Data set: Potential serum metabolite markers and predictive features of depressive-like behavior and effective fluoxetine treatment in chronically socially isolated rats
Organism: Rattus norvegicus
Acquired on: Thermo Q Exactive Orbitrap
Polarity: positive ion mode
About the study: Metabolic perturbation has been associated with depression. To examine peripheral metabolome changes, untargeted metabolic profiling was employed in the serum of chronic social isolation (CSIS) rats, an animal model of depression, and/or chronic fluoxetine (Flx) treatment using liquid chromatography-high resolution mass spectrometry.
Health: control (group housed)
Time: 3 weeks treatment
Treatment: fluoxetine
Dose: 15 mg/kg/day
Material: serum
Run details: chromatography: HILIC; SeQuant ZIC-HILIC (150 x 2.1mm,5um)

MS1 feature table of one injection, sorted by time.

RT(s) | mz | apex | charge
1687 | 79.029 | 3.5e5 | -
1687 | 114.091 | 2.5e5 | -
1687 | 67.042 | 2.4e5 | -
1687 | 128.107 | 1.7e5 | -
1687 | 100.079 | 9.6e4 | -
1687 | 100.078 | 8.7e4 | -
1687 | 83.080 | 7.7e4 | -
1687 | 101.073 | 6.6e4 | -
1687 | 67.029 | 4.2e4 | -
1687 | 117.102 | 3.4e4 | -
1690 | 84.057 | 7.7e5 | -
1690 | 72.081 | 2.0e5 | -
1690 | 83.068 | 1.7e5 | -
1690 | 70.065 | 7.0e4 | -
1690 | 141.102 | 5.8e4 | -
1690 | 199.975 | 3.0e4 | -
1690 | 92.037 | 2.9e4 | -
1690 | 192.944 | 2.5e4 | -
1693 | 118.086 | 1.1e6 | -
1693 | 101.079 | 7.6e5 | -
1693 | 232.988 | 2.4e4 | -
1693 | 304.174 | 2.1e4 | -
1693 | 83.110 | 1.9e4 | -
1697 | 132.102 | 7.1e5 | -
1697 | 83.063 | 6.6e5 | -
1697 | 221.110 | 4.4e5 | -
1697 | 786.598 | 2.3e4 | -
1700 | 109.521 | 2.1e4 | -
1704 | 105.042 | 3.9e5 | -
1707 | 83.040 | 7.5e4 | -
1710 | 118.086 | 1.0e6 | -
1710 | 184.933 | 2.5e4 | -
1714 | 84.081 | 6.5e5 | -
1714 | 76.039 | 5.3e4 | -
1717 | 110.020 | 2.4e5 | -
1717 | 83.081 | 7.9e4 | -
1717 | 172.956 | 6.9e4 | -
1717 | 215.979 | 3.4e4 | -
1717 | 130.533 | 3.2e4 | -
1717 | 122.060 | 2.3e4 | -
1717 | 83.085 | 2.2e4 | -
1717 | 254.093 | 2.0e4 | -
1720 | 367.339 | 7.7e4 | -
1720 | 124.100 | 4.9e4 | -
1720 | 71.013 | 2.9e4 | -
1720 | 110.522 | 2.4e4 | -
1720 | 191.962 | 2.2e4 | -
1724 | 119.060 | 2.0e4 | -
1727 | 101.071 | 1.6e5 | -
1727 | 127.039 | 4.0e4 | -
1727 | 182.009 | 3.1e4 | -
1727 | 241.001 | 2.5e4 | -
1727 | 127.086 | 1.9e4 | -
1730 | 84.081 | 7.1e5 | -
1730 | 88.039 | 6.4e5 | -
1730 | 102.066 | 3.1e5 | -
1730 | 222.114 | 4.9e4 | -
1730 | 299.182 | 3.0e4 | -
1730 | 174.953 | 3.0e4 | -
1730 | 283.262 | 2.8e4 | -
1730 | 121.039 | 2.6e4 | -
1730 | 223.106 | 2.5e4 | -
1730 | 230.915 | 2.3e4 | -
1730 | 758.566 | 2.3e4 | -
1730 | 183.101 | 2.0e4 | -
1730 | 132.065 | 1.9e4 | -
1734 | 84.057 | 9.1e5 | 1
1734 | 101.071 | 1.3e5 | -
1734 | 83.071 | 5.7e4 | -
1734 | 282.278 | 2.4e4 | -
1737 | 130.086 | 4.4e5 | -
1737 | 82.048 | 3.0e5 | -
1737 | 67.042 | 2.1e5 | 1
1737 | 83.052 | 1.5e5 | -
1737 | 83.040 | 1.0e5 | -
1737 | 151.096 | 7.6e4 | -
1737 | 109.022 | 2.5e4 | -
1737 | 344.227 | 2.1e4 | -
1737 | 240.105 | 1.9e4 | -
1741 | 60.045 | 1.4e6 | 1
1741 | 118.086 | 1.1e6 | -
1741 | 74.096 | 6.3e5 | -
1741 | 86.096 | 5.7e5 | 1
1741 | 105.110 | 2.1e5 | -
1741 | 83.052 | 1.4e5 | -
1741 | 124.089 | 5.0e4 | -
1741 | 100.079 | 4.3e4 | -
1741 | 83.045 | 2.7e4 | -
1741 | 146.117 | 2.6e4 | -
1744 | 342.336 | 6.9e5 | 1
1744 | 366.336 | 3.7e5 | -
1744 | 370.367 | 3.0e5 | 1
1744 | 390.336 | 1.8e5 | 1
1744 | 83.069 | 1.5e5 | -
1744 | 368.351 | 1.3e5 | 1
1744 | 356.351 | 4.1e4 | -
1744 | 340.320 | 2.8e4 | -
1744 | 382.330 | 2.7e4 | -
1744 | 91.058 | 2.4e4 | -
1751 | 213.982 | 8.8e4 | -
1751 | 186.930 | 1.9e4 | -
1754 | 145.049 | 8.3e4 | -
1754 | 110.522 | 1.9e4 | -
1758 | 61.040 | 1.3e6 | -
1758 | 83.080 | 7.8e4 | -
1761 | 83.065 | 1.0e5 | -
1761 | 83.041 | 6.9e4 | -
1768 | 74.096 | 3.1e5 | -
1768 | 72.081 | 1.3e5 | -
1771 | 129.138 | 2.9e4 | -
1775 | 96.057 | 2.7e4 | -
1781 | 64.016 | 2.3e5 | -
1785 | 61.040 | 9.6e5 | -
1788 | 84.057 | 5.8e5 | -
1788 | 83.081 | 4.7e4 | -
1788 | 81.047 | 4.6e4 | -
1788 | 225.959 | 1.9e4 | -
1792 | 118.086 | 9.0e5 | -
1792 | 72.081 | 1.3e5 | 1
1792 | 83.069 | 6.7e4 | -
1799 | 74.096 | 4.9e5 | -
1799 | 88.112 | 9.7e4 | -
1799 | 83.070 | 6.9e4 | -
1799 | 90.977 | 2.0e4 | -
1802 | 84.057 | 3.9e5 | -
1809 | 60.045 | 4.1e5 | -
1809 | 83.040 | 4.4e4 | -
1824 | 64.016 | 1.7e5 | -
1831 | 84.057 | 3.5e5 | -
1834 | 74.096 | 3.6e5 | -
1834 | 66.034 | 7.1e4 | -
1834 | 128.107 | 5.7e4 | -
1834 | 83.082 | 3.3e4 | -
1834 | 114.055 | 3.0e4 | -
1834 | 136.021 | 2.4e4 | -
1834 | 168.038 | 2.3e4 | -
1838 | 61.040 | 7.7e5 | -
1838 | 108.068 | 3.4e5 | -
1838 | 406.328 | 3.1e4 | -
1838 | 133.063 | 2.7e4 | -
1838 | 141.102 | 2.3e4 | -
1841 | 83.058 | 3.8e5 | -
1848 | 83.058 | 4.3e5 | -
1848 | 64.016 | 2.6e5 | -
1852 | 60.045 | 4.2e5 | -
1852 | 72.081 | 1.7e5 | -
1852 | 83.069 | 7.6e4 | -
1862 | 108.068 | 3.7e5 | -
1866 | 64.016 | 2.2e5 | -
1876 | 104.107 | 1.2e6 | 1
1876 | 118.086 | 8.8e5 | -
1879 | 61.040 | 7.1e5 | -
1879 | 130.086 | 4.9e5 | -
1879 | 66.034 | 7.2e4 | -
1879 | 230.211 | 2.4e4 | -
1879 | 100.072 | 2.2e4 | -
1883 | 116.070 | 7.0e5 | -
1883 | 86.096 | 5.8e5 | 1
1883 | 342.336 | 4.7e5 | 1
1883 | 64.016 | 2.8e5 | -
1883 | 366.336 | 2.4e5 | 1
1883 | 370.367 | 2.4e5 | 1
1883 | 390.336 | 1.3e5 | 1
1883 | 88.112 | 1.1e5 | -
1883 | 118.122 | 1.0e5 | -
1883 | 368.352 | 1.0e5 | 1
1883 | 79.990 | 4.6e4 | -
1883 | 129.138 | 3.8e4 | -
1883 | 158.117 | 3.7e4 | -
1883 | 156.042 | 3.1e4 | -
1883 | 94.065 | 2.5e4 | -
1883 | 114.128 | 1.9e4 | -
1887 | 60.045 | 5.0e5 | -
1887 | 84.057 | 4.4e5 | -
1887 | 83.072 | 4.1e4 | -
1890 | 130.086 | 4.3e5 | -
1894 | 83.040 | 3.9e4 | -
1901 | 83.068 | 5.3e4 | -
1904 | 83.081 | 3.7e4 | -
1908 | 84.057 | 4.5e5 | -
1908 | 108.068 | 3.5e5 | -
1908 | 66.034 | 6.4e4 | -
1908 | 83.068 | 5.8e4 | -
1908 | 124.089 | 1.9e4 | -
1911 | 74.096 | 5.8e5 | -
1911 | 130.086 | 4.2e5 | -
1911 | 83.080 | 4.7e4 | -
1911 | 156.042 | 2.8e4 | -
1911 | 391.339 | 2.8e4 | -
1911 | 146.117 | 2.0e4 | -
1922 | 84.057 | 4.2e5 | -
1926 | 108.068 | 3.0e5 | -
1936 | 74.096 | 2.7e5 | -
1940 | 118.086 | 7.0e5 | -
1943 | 146.980 | 1.1e6 | -
1943 | 104.107 | 9.5e5 | -
1943 | 108.068 | 3.7e5 | -
1943 | 64.016 | 1.9e5 | -
1943 | 72.081 | 1.2e5 | -
1954 | 84.057 | 3.6e5 | -
1965 | 83.053 | 5.3e4 | -
1972 | 146.980 | 1.2e6 | -
